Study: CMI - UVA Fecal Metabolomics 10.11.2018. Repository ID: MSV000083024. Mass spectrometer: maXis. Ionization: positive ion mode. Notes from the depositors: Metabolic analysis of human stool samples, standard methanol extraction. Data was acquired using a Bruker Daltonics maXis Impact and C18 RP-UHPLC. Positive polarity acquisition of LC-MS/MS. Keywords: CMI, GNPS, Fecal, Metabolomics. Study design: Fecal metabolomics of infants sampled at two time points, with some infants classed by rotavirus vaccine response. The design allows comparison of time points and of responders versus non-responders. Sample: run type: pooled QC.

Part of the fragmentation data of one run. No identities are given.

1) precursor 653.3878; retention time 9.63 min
83.0514, 25 / 87.0442, 32 / 190.9003, 25 / 197.0127, 24 / 215.1307, 31 / 225.0818, 27 / 264.0578, 27 / 311.1586, 30 / 326.1710, 30 / 337.1044, 592 / 338.1017, 139 / 339.1107, 55 / 377.1779, 25 / 410.0133, 27 / 473.9521, 29 / 542.4497, 26 / 650.4435, 29 / 653.3895, 999

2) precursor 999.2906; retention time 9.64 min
149.0456, 196 / 207.0355, 196 / 223.0634, 222 / 225.0437, 234 / 266.9999, 392 / 281.0482, 168 / 285.0121, 316 / 299.0626, 385 / 300.0602, 238 / 301.0623, 221 / 355.0681, 494 / 356.0659, 264 / 359.0291, 271 / 371.1018, 999 / 372.1044, 364 / 429.0900, 466 / 445.1208, 588 / 446.1253, 186

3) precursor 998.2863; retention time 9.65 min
167.0566, 163 / 225.0433, 227 / 267.0030, 473 / 281.0533, 285 / 285.0168, 547 / 297.0792, 220 / 299.0599, 537 / 355.0692, 725 / 356.0695, 376 / 357.0561, 153 / 359.0330, 238 / 360.0261, 156 / 371.1042, 999 / 372.1050, 484 / 373.1057, 259 / 429.0815, 205 / 445.1201, 527 / 503.1118, 228

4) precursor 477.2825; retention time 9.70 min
94.0368, 68 / 125.0640, 53 / 133.9283, 46 / 171.9854, 61 / 190.0186, 48 / 194.0887, 49 / 221.1201, 55 / 230.0719, 48 / 233.9979, 51 / 251.0528, 48 / 289.9383, 55 / 306.9144, 49 / 352.7405, 49 / 363.1741, 104 / 391.1653, 57 / 399.7899, 51 / 475.4001, 87 / 477.2852, 999

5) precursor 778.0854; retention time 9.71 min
162.9654, 46 / 207.0989, 46 / 225.9306, 71 / 246.9229, 80 / 297.9297, 50 / 429.9578, 47 / 449.9674, 42 / 541.9653, 43 / 561.9689, 57 / 693.9913, 999 / 694.9928, 144 / 736.0392, 315 / 737.0516, 50

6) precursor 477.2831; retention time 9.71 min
87.0809, 59 / 95.0838, 120 / 103.0771, 57 / 137.0578, 61 / 174.0482, 63 / 175.1156, 59 / 177.8625, 74 / 281.9392, 79 / 287.1065, 76 / 331.3218, 71 / 363.1836, 117 / 364.1653, 63 / 419.2359, 74 / 431.3082, 64 / 451.0244, 59 / 457.3428, 66 / 475.2719, 68 / 477.2831, 999

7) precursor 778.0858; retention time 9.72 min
180.9740, 44 / 225.9354, 63 / 243.9358, 85 / 297.9425, 51 / 429.9586, 41 / 449.9582, 44 / 561.9761, 62 / 693.9918, 999 / 694.9929, 161 / 736.0457, 269 / 737.0434, 50 / 778.0761, 54

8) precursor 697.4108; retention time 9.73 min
91.0597, 45 / 94.9433, 45 / 117.0892, 44 / 123.0430, 52 / 129.0057, 42 / 149.0504, 81 / 181.0814, 42 / 227.0945, 42 / 243.2058, 62 / 255.1136, 57 / 278.1418, 50 / 349.2851, 40 / 359.1649, 47 / 404.1830, 40 / 417.0530, 46 / 554.0504, 45 / 577.9832, 53 / 697.4172, 999

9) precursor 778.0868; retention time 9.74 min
205.9222, 61 / 225.9299, 115 / 226.9216, 49 / 227.9279, 40 / 234.9613, 40 / 236.9566, 48 / 243.9427, 49 / 245.9336, 56 / 246.9201, 77 / 250.9837, 43 / 429.9577, 74 / 449.9619, 92 / 561.9716, 163 / 579.9783, 46 / 693.9916, 999 / 694.9954, 202 / 736.0445, 203 / 737.0557, 55

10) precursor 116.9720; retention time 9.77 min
75.9357, 140 / 92.9453, 160 / 94.9411, 144 / 102.9429, 133 / 116.9721, 999

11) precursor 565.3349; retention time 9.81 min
101.0695, 33 / 111.1161, 32 / 212.1436, 35 / 214.0813, 47 / 223.0651, 54 / 225.0506, 46 / 281.2982, 64 / 282.2873, 98 / 283.2773, 69 / 299.3070, 69 / 300.3125, 35 / 309.3284, 124 / 310.3120, 108 / 311.1521, 35 / 327.3446, 51 / 367.0042, 30 / 563.4216, 29 / 565.3358, 999

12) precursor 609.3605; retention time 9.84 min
117.0814, 34 / 122.0320, 31 / 135.9740, 31 / 139.0345, 41 / 199.0558, 59 / 214.0704, 31 / 271.1422, 37 / 285.1753, 34 / 295.1584, 45 / 365.1336, 32 / 368.8834, 32 / 375.1212, 32 / 390.7714, 34 / 417.1135, 40 / 537.2545, 48 / 553.5304, 35 / 565.3661, 33 / 609.3619, 999

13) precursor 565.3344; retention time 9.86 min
107.0882, 49 / 109.0636, 47 / 121.0657, 49 / 176.9947, 58 / 225.0370, 65 / 246.0729, 58 / 281.2955, 77 / 282.2834, 98 / 283.2909, 57 / 299.3076, 80 / 310.3143, 236 / 311.3144, 46 / 327.3351, 55 / 365.1539, 47 / 405.1456, 46 / 453.2269, 102 / 520.1817, 59 / 565.3370, 999

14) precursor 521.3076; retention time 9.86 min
76.0242, 49 / 82.9424, 45 / 95.0098, 50 / 116.9852, 54 / 141.0951, 55 / 147.0643, 46 / 162.0562, 47 / 167.0610, 91 / 173.0842, 51 / 197.1214, 49 / 223.0620, 54 / 226.0457, 83 / 281.0535, 62 / 298.3511, 102 / 299.0610, 103 / 340.9916, 55 / 409.9344, 46 / 521.3121, 999

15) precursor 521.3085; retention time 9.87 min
90.0549, 71 / 97.0661, 66 / 98.0680, 80 / 122.0711, 91 / 125.0939, 61 / 149.0450, 105 / 162.9097, 63 / 184.0541, 61 / 186.0222, 61 / 213.0828, 80 / 223.0641, 113 / 225.0419, 101 / 228.9027, 73 / 265.0200, 106 / 280.9825, 63 / 367.1820, 65 / 437.7607, 63 / 521.3095, 999

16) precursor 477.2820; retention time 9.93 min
82.9468, 89 / 97.0629, 65 / 115.0713, 71 / 121.0579, 77 / 123.0375, 61 / 126.0246, 61 / 127.0363, 69 / 183.0566, 61 / 228.9984, 67 / 243.0771, 71 / 251.0441, 215 / 274.9390, 63 / 299.0645, 65 / 310.1368, 71 / 373.1013, 85 / 403.3354, 85 / 428.8405, 67 / 477.2831, 999

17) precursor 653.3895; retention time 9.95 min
101.0572, 39 / 146.9394, 35 / 175.0291, 42 / 200.0974, 37 / 209.0790, 36 / 267.1793, 39 / 273.1520, 35 / 284.8222, 44 / 302.1357, 44 / 315.2108, 40 / 316.1560, 58 / 319.8670, 42 / 331.1597, 41 / 337.1027, 542 / 338.1094, 168 / 444.9275, 45 / 466.6745, 36 / 653.3871, 999

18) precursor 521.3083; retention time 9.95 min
101.0595, 54 / 123.0453, 167 / 138.0589, 50 / 139.0357, 48 / 149.1826, 54 / 190.9063, 58 / 208.9155, 88 / 219.1272, 97 / 227.0195, 47 / 238.1161, 50 / 253.1427, 60 / 299.0603, 67 / 300.0596, 50 / 330.8269, 61 / 361.0342, 72 / 379.8467, 54 / 439.4767, 50 / 521.3117, 999

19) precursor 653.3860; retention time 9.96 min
90.9132, 32 / 190.9026, 43 / 221.0418, 32 / 279.1202, 24 / 287.9854, 31 / 299.0569, 25 / 309.1310, 25 / 313.0875, 27 / 317.0586, 31 / 333.1887, 33 / 337.1054, 325 / 338.1038, 54 / 353.1448, 26 / 371.2000, 24 / 391.9536, 24 / 488.1827, 24 / 612.1971, 29 / 653.3873, 999

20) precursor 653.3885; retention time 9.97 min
80.9461, 40 / 95.0843, 31 / 149.0447, 31 / 151.1510, 28 / 154.0604, 28 / 155.0687, 46 / 209.0838, 57 / 227.1255, 29 / 228.0309, 33 / 246.0694, 35 / 337.0199, 37 / 337.1076, 348 / 338.1058, 60 / 339.1105, 76 / 353.9789, 33 / 375.1554, 31 / 417.2592, 31 / 653.3865, 999

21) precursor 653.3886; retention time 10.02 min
80.9479, 114 / 82.9447, 119 / 101.0713, 80 / 111.0399, 70 / 116.9672, 49 / 123.0446, 55 / 190.9044, 60 / 226.9518, 45 / 227.0905, 46 / 228.0997, 52 / 286.8412, 50 / 337.1112, 227 / 338.1002, 68 / 357.8717, 47 / 403.2012, 50 / 408.1750, 83 / 546.6472, 46 / 653.3898, 999
